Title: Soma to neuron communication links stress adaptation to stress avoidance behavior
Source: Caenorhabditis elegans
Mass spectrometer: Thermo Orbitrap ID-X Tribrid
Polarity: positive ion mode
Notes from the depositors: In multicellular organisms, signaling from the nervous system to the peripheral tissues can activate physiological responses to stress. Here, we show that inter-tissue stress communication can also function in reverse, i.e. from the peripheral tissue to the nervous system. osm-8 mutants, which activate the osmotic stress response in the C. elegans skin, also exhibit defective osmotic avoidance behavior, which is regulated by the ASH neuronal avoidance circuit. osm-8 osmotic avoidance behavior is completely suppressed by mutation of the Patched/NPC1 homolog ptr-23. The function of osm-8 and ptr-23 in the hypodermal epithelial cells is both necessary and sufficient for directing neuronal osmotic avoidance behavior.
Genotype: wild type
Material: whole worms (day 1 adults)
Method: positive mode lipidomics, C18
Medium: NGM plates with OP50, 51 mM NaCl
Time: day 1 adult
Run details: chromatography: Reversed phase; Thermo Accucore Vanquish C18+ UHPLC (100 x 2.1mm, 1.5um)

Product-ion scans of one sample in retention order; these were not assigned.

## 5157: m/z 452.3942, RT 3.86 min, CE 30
# Mass|relative abundance
87.9082|21.2
89.0597|100.0
95.0858|23.3
133.0862|69.6
164.1145|22.8
184.0737|46.8
239.1491|71.4

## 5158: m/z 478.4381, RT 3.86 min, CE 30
# Mass|relative abundance
59.0601|15.2
88.1122|25.4
125.1132|16.1
127.1258|13.6
159.1128|17.2
478.4378|100.0

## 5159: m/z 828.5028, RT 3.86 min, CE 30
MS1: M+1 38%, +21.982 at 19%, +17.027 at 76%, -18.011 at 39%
# Mass|relative abundance
184.0731|100.0

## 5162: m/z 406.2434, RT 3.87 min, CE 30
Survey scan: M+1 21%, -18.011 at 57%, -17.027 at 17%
# Mass|relative abundance
59.0601|43.8
83.1062|38.8
85.0157|41.1
88.1124|41.3
127.0148|61.6
159.1444|39.7
165.0310|100.0

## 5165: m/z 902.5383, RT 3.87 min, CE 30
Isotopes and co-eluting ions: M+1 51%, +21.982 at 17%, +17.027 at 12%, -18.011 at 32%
# Mass|relative abundance
184.0731|100.0

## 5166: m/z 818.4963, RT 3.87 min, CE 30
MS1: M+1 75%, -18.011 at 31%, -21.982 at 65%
# Mass|relative abundance
86.0962|4.1
184.0731|100.0

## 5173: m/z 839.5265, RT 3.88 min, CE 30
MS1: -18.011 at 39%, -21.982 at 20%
# Mass|relative abundance
184.0731|100.0
185.0771|4.3

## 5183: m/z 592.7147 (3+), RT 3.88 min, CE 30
# Mass|relative abundance
167.9734|20.4
184.0736|64.2
202.1076|28.3
216.1230|53.4
233.1260|20.0
327.2915|27.3
334.7295|19.5
356.7418|15.7
439.3412|43.0
451.3428|60.5
476.3289|24.1
592.7138|100.0
739.9780|25.7

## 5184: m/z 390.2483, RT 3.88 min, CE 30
# Mass|relative abundance
55.7266|64.9
77.4139|57.2
79.6567|68.9
88.1121|100.0
111.1172|67.9
141.3657|61.2

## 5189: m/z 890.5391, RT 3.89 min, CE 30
# Mass|relative abundance
184.0731|100.0

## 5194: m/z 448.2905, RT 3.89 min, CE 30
# Mass|relative abundance
59.0606|34.1
65.0561|33.3
69.8913|32.3
88.1121|100.0
97.0644|34.4
99.0443|42.0
184.0734|43.6
383.6530|31.0

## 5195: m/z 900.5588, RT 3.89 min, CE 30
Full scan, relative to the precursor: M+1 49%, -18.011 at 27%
# Mass|relative abundance
184.0732|100.0
185.0773|4.0
717.4619|5.0

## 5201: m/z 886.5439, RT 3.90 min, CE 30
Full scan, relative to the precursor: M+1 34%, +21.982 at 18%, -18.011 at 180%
# Mass|relative abundance
184.0731|100.0
185.0766|3.5

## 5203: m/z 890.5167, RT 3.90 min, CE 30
# Mass|relative abundance
184.0732|100.0

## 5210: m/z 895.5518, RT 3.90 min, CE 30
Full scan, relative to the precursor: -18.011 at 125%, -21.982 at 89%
# Mass|relative abundance
184.0731|100.0
185.0770|4.1
713.4528|3.3

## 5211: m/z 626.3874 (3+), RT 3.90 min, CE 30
# Mass|relative abundance
166.1589|15.2
184.0746|14.5
184.1699|14.9
202.1075|27.4
216.1225|39.1
284.1858|13.7
285.1839|10.4
334.7303|16.5
360.1676|13.0
485.2859|19.0
555.0127|11.3
585.3763|11.4
626.3892|100.0
789.9808|15.3

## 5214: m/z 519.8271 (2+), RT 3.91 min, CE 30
# Mass|relative abundance
109.1018|51.7
123.1166|100.0
202.9883|40.3
216.1233|83.1
258.1699|74.4
284.1876|53.9
284.6836|79.4
337.2051|43.2
391.7426|51.6
412.7669|50.1
519.8343|47.8
632.4755|42.2
699.4141|40.0
902.4560|39.2

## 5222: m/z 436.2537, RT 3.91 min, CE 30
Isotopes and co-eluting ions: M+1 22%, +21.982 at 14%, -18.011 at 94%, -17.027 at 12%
# Mass|relative abundance
84.0805|77.8
86.0684|78.6
107.0582|74.6
109.1010|100.0
282.0954|74.8

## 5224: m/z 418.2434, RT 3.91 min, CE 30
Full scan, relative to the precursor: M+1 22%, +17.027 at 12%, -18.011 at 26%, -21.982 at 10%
# Mass|relative abundance
88.1120|100.0
112.0758|56.6
123.1167|69.4
157.9286|51.3

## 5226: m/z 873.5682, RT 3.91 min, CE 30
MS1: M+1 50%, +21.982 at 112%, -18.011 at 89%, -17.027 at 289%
# Mass|relative abundance
184.0731|100.0
185.0766|8.1

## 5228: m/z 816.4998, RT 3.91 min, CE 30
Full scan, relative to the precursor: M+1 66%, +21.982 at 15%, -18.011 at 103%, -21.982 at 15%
# Mass|relative abundance
86.0962|5.2
184.0731|100.0
185.0762|3.4

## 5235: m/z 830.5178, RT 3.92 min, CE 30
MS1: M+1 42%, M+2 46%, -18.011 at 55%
# Mass|relative abundance
184.0731|100.0
185.0773|3.1

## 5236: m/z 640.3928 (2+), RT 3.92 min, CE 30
# Mass|relative abundance
158.0039|21.8
184.0727|100.0
202.1073|25.6
216.1233|90.7
284.6842|27.4
285.1849|27.3
298.4028|23.2
391.7466|46.9
640.3885|47.5
961.1042|23.9

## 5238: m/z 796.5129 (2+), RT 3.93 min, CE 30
# Mass|relative abundance
166.1592|3.9
184.0731|100.0
185.0774|7.1
202.1079|3.3
216.1230|7.8
246.1329|5.9
285.1815|3.4
298.2011|3.2
328.2110|3.3
548.3366|4.1

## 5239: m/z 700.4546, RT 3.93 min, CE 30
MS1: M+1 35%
# Mass|relative abundance
86.0963|3.7
184.0731|100.0
700.4506|3.1

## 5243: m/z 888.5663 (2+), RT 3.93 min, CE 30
# Mass|relative abundance
166.1587|3.3
184.0732|100.0
184.1691|8.1
185.0762|5.7
202.1079|4.5
216.1233|10.2
285.1805|3.2
888.5707|28.0

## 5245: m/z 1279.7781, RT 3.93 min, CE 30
# Mass|relative abundance
216.1221|57.1
250.2423|27.3
343.3394|27.2
983.2643|33.9
1279.7859|100.0

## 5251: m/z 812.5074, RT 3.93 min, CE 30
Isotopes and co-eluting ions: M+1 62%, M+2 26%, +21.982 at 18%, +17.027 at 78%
# Mass|relative abundance
184.0731|100.0

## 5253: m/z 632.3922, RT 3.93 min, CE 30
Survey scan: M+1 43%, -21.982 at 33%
# Mass|relative abundance
123.0809|21.1
165.0906|33.7
184.0734|44.9
327.2895|28.5
381.2971|22.4
491.3706|100.0

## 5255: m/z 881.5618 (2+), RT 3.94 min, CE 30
# Mass|relative abundance
184.0732|100.0
185.0776|5.9
698.4548|8.1
699.4579|13.8
822.4501|3.6
823.4651|6.8
881.5671|8.0

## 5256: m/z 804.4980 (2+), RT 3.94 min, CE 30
# Mass|relative abundance
184.0731|100.0
185.0768|5.3
202.1079|5.8
216.1229|29.7
285.1831|4.9
298.2021|10.2
555.3472|6.6
555.8494|5.1
696.9352|7.0
697.4430|4.1
804.4946|31.1
1026.6121|4.4
1309.7919|6.3
1310.8004|4.8

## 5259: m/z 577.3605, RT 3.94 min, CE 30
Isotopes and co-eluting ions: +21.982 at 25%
# Mass|relative abundance
139.0865|100.0
341.3062|49.5
468.2230|30.4
577.3576|29.0

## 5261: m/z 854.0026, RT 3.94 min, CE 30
# Mass|relative abundance
123.1165|5.4
184.0732|100.0
185.0767|8.1
202.1077|3.6
216.1228|13.6
298.2010|3.3

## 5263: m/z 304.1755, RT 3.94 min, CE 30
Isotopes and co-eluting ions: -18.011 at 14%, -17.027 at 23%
# Mass|relative abundance
58.9172|92.5
65.8106|89.6
89.7073|79.2
101.3358|77.1
112.7790|85.7
169.0848|92.1
187.2884|85.0
241.6419|81.0
271.8769|100.0
277.6638|88.7

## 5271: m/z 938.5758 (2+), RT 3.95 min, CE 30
# Mass|relative abundance
166.1591|20.0
184.0731|38.2
184.1695|39.0
202.1081|16.5
216.1229|51.6
285.1824|19.2
360.1639|9.7
385.2712|9.9
690.4278|9.4
787.9877|8.9
938.5745|100.0
940.0780|14.7
1409.8206|10.2
1579.9613|10.9

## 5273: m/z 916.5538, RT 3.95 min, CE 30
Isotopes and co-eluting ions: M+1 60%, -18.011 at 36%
# Mass|relative abundance
184.0731|100.0

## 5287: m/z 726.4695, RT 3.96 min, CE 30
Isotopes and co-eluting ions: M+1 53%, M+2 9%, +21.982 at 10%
# Mass|relative abundance
86.0965|3.1
184.0731|100.0
726.4638|3.8

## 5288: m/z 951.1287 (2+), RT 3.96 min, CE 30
# Mass|relative abundance
166.1591|7.5
184.0729|26.4
202.1075|8.9
385.2697|17.0
658.9438|7.6
668.4462|7.3
759.4955|8.7
759.9958|6.7
800.5354|9.0
951.1296|100.0
1151.7300|7.5
1434.9252|9.2
1718.0986|11.7
1719.0929|13.2

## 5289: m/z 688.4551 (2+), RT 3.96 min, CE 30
# Mass|relative abundance
144.1012|4.9
184.0731|100.0
185.0767|7.1
547.4016|3.1
688.4462|14.3

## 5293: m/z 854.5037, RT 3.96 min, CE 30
# Mass|relative abundance
123.1164|5.4
184.0731|100.0
185.0769|5.3
202.1078|4.0
216.1227|12.0
298.2013|3.1

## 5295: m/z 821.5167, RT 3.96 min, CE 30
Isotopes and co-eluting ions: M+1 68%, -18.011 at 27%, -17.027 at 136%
# Mass|relative abundance
86.0963|4.5
124.9998|3.8
184.0731|100.0
185.0763|10.2

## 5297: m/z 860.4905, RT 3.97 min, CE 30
# Mass|relative abundance
184.0731|100.0
185.0767|4.7
677.4490|3.4

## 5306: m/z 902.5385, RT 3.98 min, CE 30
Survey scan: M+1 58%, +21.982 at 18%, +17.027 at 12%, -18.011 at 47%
# Mass|relative abundance
184.0731|100.0
185.0771|3.2

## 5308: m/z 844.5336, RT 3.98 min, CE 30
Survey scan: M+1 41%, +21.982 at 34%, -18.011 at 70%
# Mass|relative abundance
184.0731|100.0
185.0770|3.5
844.5399|3.5

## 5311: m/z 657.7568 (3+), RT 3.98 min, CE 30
# Mass|relative abundance
184.0736|25.3
202.1070|43.8
216.1226|58.1
284.1861|16.2
285.1830|20.7
312.7150|43.7
313.2162|20.5
341.2440|14.1
454.3026|21.1
485.2862|17.2
586.3837|19.9
586.7157|21.2
657.7582|100.0
837.5393|14.3

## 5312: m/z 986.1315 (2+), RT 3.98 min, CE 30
# Mass|relative abundance
166.1589|46.2
202.1071|30.1
216.1229|39.4
284.1855|15.7
285.1809|24.4
298.2013|30.6
312.7154|13.9
341.2433|19.1
423.3209|21.3
485.2834|14.3
581.3803|18.3
986.1329|100.0
987.6353|13.8
1265.7655|13.6

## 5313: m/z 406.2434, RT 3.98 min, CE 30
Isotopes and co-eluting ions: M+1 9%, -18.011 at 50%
# Mass|relative abundance
80.5302|85.4
109.1011|90.4
123.0802|93.0
156.2905|87.0
164.9091|100.0

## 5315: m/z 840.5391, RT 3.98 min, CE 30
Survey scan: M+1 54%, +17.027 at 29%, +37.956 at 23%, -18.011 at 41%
# Mass|relative abundance
184.0731|100.0
185.0771|3.5
840.5374|3.8

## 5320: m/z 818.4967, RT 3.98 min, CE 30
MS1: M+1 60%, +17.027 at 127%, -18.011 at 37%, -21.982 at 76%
# Mass|relative abundance
86.0962|4.0
184.0732|100.0
185.0766|3.6

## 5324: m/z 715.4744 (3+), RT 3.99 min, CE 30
# Mass|relative abundance
184.0731|100.0
184.1690|3.0
185.0760|13.5
202.1069|5.3
715.4711|25.1

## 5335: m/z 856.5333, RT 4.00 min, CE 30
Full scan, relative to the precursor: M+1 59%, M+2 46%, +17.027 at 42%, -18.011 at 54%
# Mass|relative abundance
184.0732|100.0
185.0762|3.6

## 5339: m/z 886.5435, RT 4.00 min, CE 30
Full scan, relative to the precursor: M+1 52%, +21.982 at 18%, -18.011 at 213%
# Mass|relative abundance
184.0732|100.0

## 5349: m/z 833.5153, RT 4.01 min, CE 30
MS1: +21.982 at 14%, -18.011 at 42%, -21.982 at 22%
# Mass|relative abundance
184.0731|100.0
185.0768|9.3

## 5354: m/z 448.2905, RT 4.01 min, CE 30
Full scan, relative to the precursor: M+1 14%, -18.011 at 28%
# Mass|relative abundance
53.3065|26.5
88.1121|100.0
96.1635|28.5
123.9569|27.2
133.5800|26.7
211.5614|37.8
272.4146|25.2
339.2870|30.5

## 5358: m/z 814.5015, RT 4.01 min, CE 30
# Mass|relative abundance
184.0731|100.0
185.0768|3.1

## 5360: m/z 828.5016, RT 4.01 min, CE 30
# Mass|relative abundance
184.0732|100.0

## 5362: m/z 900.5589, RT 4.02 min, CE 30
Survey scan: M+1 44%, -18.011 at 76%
# Mass|relative abundance
184.0731|100.0
717.4691|5.0
864.5484|5.0

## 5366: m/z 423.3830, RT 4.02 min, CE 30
# Mass|relative abundance
50.9013|39.2
57.0023|42.2
83.0861|43.1
84.0803|100.0
109.0689|40.9
109.1013|41.5
116.0982|50.4
123.1168|96.0
137.0966|46.0
192.8517|51.7
405.3709|60.4

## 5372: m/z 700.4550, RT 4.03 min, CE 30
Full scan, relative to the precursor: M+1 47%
# Mass|relative abundance
184.0731|100.0
700.4535|4.5

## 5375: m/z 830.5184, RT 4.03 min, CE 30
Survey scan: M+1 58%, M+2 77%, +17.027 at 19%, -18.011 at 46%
# Mass|relative abundance
184.0732|100.0

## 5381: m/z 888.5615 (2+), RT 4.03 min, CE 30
# Mass|relative abundance
184.0731|100.0
184.1695|4.0
185.0769|5.5
216.1243|3.1
888.5703|16.6

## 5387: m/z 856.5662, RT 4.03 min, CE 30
# Mass|relative abundance
184.0731|100.0
185.0764|3.8

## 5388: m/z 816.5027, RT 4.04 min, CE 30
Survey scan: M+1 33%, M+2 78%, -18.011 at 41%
# Mass|relative abundance
86.0965|4.1
184.0731|100.0
185.0768|5.1

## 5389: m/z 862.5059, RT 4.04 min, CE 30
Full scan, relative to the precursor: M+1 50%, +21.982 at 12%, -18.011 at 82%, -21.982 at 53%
# Mass|relative abundance
184.0731|100.0
185.0769|5.4
679.4485|8.6

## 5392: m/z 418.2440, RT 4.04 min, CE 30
# Mass|relative abundance
50.9171|34.0
88.1118|100.0
133.0654|34.4

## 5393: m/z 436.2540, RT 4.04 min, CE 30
# Mass|relative abundance
113.0603|25.9
155.1177|100.0
167.1353|21.4
172.1442|58.8

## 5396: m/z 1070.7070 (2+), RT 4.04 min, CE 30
# Mass|relative abundance
166.1586|20.5
184.0735|3.9
184.1693|19.3
202.1080|5.2
285.1811|5.9
341.2445|4.0
385.2690|6.4
423.3229|5.6
550.0721|4.0
1033.7069|25.8
1034.7072|100.0
1035.7076|12.9
1070.7058|46.1
1958.2629|6.9

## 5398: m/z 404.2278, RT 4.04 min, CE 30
# Mass|relative abundance
54.9140|28.5
88.1119|100.0
156.9836|31.4
291.9484|36.3
304.3457|31.9

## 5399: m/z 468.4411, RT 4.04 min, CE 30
# Mass|relative abundance
88.1120|62.3
89.0596|86.1
109.1013|62.5
120.9301|39.6
133.0859|100.0
174.9088|39.9
184.0733|65.4
283.1758|52.2
285.9377|42.8
408.3550|37.6

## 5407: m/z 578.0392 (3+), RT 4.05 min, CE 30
# Mass|relative abundance
202.1075|36.2
216.1230|55.1
284.1859|13.9
284.6833|14.5
285.1833|16.8
334.7294|26.7
391.7459|15.8
432.7840|12.1
485.2868|22.3
506.6673|13.0
578.0402|100.0
718.4625|12.9
774.9810|16.8
775.4741|18.5

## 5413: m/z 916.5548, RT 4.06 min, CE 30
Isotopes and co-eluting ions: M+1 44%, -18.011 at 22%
# Mass|relative abundance
184.0731|100.0

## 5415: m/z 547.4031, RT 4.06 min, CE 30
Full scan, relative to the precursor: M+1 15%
# Mass|relative abundance
59.0604|67.8
88.1121|44.3
384.6642|41.6
428.8962|42.7
450.8531|41.0
488.2844|100.0

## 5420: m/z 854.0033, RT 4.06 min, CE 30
# Mass|relative abundance
184.0732|100.0
185.0767|7.2

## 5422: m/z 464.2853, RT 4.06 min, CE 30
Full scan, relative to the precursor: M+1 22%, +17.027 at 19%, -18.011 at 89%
# Mass|relative abundance
88.1119|100.0
97.1875|70.5
130.1892|73.5
133.2339|68.3
174.6775|75.5
184.0717|83.1
338.4652|71.0
349.0233|64.6

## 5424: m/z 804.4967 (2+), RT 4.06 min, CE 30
# Mass|relative abundance
184.0730|100.0
185.0770|4.5
216.1242|4.1
804.4988|6.1

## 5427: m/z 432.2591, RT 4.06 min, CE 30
# Mass|relative abundance
88.1120|100.0
102.1278|42.6
119.0854|48.4
123.0799|31.9
176.1282|35.4
270.0233|29.3
340.2920|42.7

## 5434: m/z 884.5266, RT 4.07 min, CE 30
# Mass|relative abundance
184.0731|100.0
185.0772|4.0

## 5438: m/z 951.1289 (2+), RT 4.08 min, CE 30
# Mass|relative abundance
166.1588|8.1
184.0726|8.1
184.1693|25.1
202.1074|10.8
385.2696|13.5
617.9045|7.9
658.9439|8.9
759.4949|9.6
800.5359|14.5
801.0343|10.7
951.1287|100.0
1434.9114|8.2
1718.0996|11.4
1719.0793|10.3

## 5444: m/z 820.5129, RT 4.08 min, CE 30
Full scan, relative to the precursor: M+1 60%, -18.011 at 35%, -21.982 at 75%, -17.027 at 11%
# Mass|relative abundance
86.0962|3.2
184.0731|100.0
185.0764|4.4
637.4437|5.0

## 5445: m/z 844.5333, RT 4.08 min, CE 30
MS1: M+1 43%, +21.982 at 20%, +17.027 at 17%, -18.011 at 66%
# Mass|relative abundance
184.0731|100.0
185.0766|5.0

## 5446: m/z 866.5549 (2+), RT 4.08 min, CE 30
# Mass|relative abundance
166.1590|9.8
184.0732|100.0
202.1076|18.1
216.1229|51.9
217.1255|11.4
285.1815|11.5
298.2005|11.7
385.2696|10.6
499.3026|11.0
618.4099|10.1
759.9973|10.8
868.0568|30.3
1435.9030|13.1
1549.9480|12.4

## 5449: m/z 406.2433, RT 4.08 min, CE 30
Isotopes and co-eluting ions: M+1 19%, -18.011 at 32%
# Mass|relative abundance
72.0797|77.4
287.2353|100.0
338.3426|83.5
343.7405|84.8

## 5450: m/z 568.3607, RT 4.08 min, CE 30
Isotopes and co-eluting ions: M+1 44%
# Mass|relative abundance
115.9012|7.8
123.1162|19.6
170.9283|9.9
202.1082|10.8
281.7659|8.5
341.3047|100.0
342.3080|12.1
541.3743|8.7
568.3616|11.4

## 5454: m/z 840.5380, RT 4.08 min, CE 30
# Mass|relative abundance
184.0731|100.0

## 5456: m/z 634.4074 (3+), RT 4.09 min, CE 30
# Mass|relative abundance
184.0731|100.0
184.1696|13.6
202.1074|22.1
285.1822|12.7
334.7284|18.6
375.7672|16.9
376.2686|11.0
476.3170|31.5
476.8188|16.6
485.2845|11.1
860.0477|13.7
860.5515|10.1
868.5510|18.8
869.5547|10.1

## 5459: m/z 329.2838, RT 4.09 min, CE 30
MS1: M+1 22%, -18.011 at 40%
# Mass|relative abundance
62.9870|65.2
95.0853|67.4
123.0809|78.9
124.9585|58.7
133.1013|59.5
133.1345|58.9
151.8385|55.9
243.0414|57.4
271.2455|75.0
329.2856|100.0

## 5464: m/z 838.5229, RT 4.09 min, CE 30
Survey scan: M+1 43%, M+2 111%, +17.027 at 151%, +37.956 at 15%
# Mass|relative abundance
184.0732|100.0
185.0762|3.8

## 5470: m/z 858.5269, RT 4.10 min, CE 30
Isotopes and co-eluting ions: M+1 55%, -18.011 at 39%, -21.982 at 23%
# Mass|relative abundance
184.0734|100.0

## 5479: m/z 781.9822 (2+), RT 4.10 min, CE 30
# Mass|relative abundance
184.0732|100.0
202.1078|15.7
216.1228|67.3
285.1815|12.7
298.2013|15.9
391.7451|13.2
485.2862|11.5
499.3026|13.8
533.3332|16.5
574.3724|13.1
674.9253|13.7
781.9827|51.3
982.5814|10.3
1265.7784|17.8

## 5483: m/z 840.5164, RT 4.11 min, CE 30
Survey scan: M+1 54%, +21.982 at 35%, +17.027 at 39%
# Mass|relative abundance
184.0732|100.0

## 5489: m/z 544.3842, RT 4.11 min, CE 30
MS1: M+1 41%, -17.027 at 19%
# Mass|relative abundance
88.1116|93.8
107.1118|85.5
131.9252|68.2
144.1005|77.1
159.0662|100.0
485.5033|83.4
